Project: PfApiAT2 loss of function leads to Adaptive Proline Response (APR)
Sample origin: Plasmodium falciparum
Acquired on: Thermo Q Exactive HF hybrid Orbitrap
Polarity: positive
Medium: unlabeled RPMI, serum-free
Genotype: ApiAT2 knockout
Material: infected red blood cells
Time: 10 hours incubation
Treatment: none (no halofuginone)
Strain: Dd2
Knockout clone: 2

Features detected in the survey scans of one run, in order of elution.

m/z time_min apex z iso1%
242.925 7.89 3.9e5 - -
199.101 7.89 3.3e5 - -
214.100 7.89 3.1e5 - -
143.154 7.89 2.9e5 - -
142.938 7.89 2.7e5 - -
184.090 7.89 1.1e6 1 9
246.170 7.89 5.0e5 - -
83.060 7.89 4.7e5 - -
90.977 7.89 4.6e5 - -
214.098 7.89 2.9e5 - -
200.085 7.90 1.6e6 - -
165.113 7.90 4.7e5 - -
480.344 7.90 4.4e5 1 31
186.212 7.90 3.1e5 - -
90.055 7.91 8.8e5 - -
118.065 7.91 7.2e5 - -
131.162 7.91 3.7e5 - -
222.046 7.91 3.3e5 1 12
118.086 7.91 5.1e5 - -
508.376 7.92 8.5e5 - -
124.087 7.92 6.1e5 - -
408.008 7.92 4.8e5 1 11
102.128 7.92 2.2e6 - -
386.026 7.92 1.2e6 1 10
370.052 7.92 1.1e6 - -
546.332 7.92 1.1e6 1 25
294.037 7.92 1.0e6 1 13
191.066 7.92 5.3e5 1 7
518.301 7.92 5.0e5 1 30
72.081 7.92 4.4e5 - -
186.230 7.92 3.3e5 - -
496.376 7.92 3.3e5 - -
165.967 7.93 9.7e5 1 5
534.332 7.93 4.7e5 1 28
455.249 7.93 2.8e5 - -
90.055 7.94 3.3e6 - -
142.948 7.94 7.2e5 - -
149.993 7.94 6.6e5 - -
124.087 7.94 5.9e5 - -
164.930 7.94 3.0e5 - -
134.019 7.94 5.7e5 - -
84.911 7.95 5.4e5 - -
124.087 7.96 5.5e5 - -
390.010 7.97 3.5e5 1 15
520.316 7.97 2.2e6 1 28
347.093 7.97 6.4e5 - -
72.081 7.97 4.2e5 - -
380.148 7.97 3.9e5 1 26
214.079 7.97 3.6e5 - -
504.285 7.97 2.9e5 1 34
482.360 7.98 1.8e6 1 28
102.128 7.98 1.8e6 - -
368.028 7.98 9.9e5 1 12
352.054 7.98 8.7e5 1 11
504.342 7.98 6.0e5 1 25
331.076 7.98 5.7e5 1 22
236.071 7.98 3.3e5 - -
309.094 7.98 3.3e6 - -
205.082 7.98 3.6e5 - -
384.002 7.98 3.5e5 - -
214.100 7.99 3.7e5 - -
195.080 7.99 3.3e5 - -
179.048 7.99 1.3e6 - -
310.086 7.99 1.2e6 1 15
575.098 7.99 4.3e5 - -
147.076 7.99 3.3e5 - -
233.059 7.99 3.2e5 - -
130.159 8.00 2.8e6 - -
310.095 8.00 5.6e5 - -
75.100 8.00 5.0e5 - -
233.035 8.00 3.5e5 - -
466.329 8.00 3.3e5 1 34
591.072 8.00 2.8e5 - -
332.068 8.00 2.7e5 - -
90.091 8.00 1.7e6 1 5
123.081 8.01 3.1e5 - -
378.132 8.01 2.7e5 - -
374.155 8.01 2.8e6 1 18
284.163 8.01 2.2e6 - -
335.313 8.01 1.9e6 - -
202.216 8.01 1.8e6 - -
327.129 8.01 1.3e6 - -
568.171 8.01 1.3e6 1 28
475.203 8.01 1.2e6 1 23
553.116 8.01 1.1e6 1 23
281.055 8.01 7.3e5 - -
323.009 8.01 6.5e5 - -
559.123 8.01 6.2e5 - -
99.091 8.01 5.4e5 - -
384.394 8.01 5.1e5 - -
86.060 8.01 4.2e5 - -
312.195 8.01 3.6e5 - -
285.065 8.01 3.4e5 - -
452.190 8.01 3.3e5 - -
325.007 8.01 3.1e5 - -
247.140 8.01 3.0e5 - -
351.056 8.01 2.9e5 - -
361.171 8.01 2.9e5 - -
391.283 8.01 2.9e5 - -
543.150 8.01 2.7e5 - -
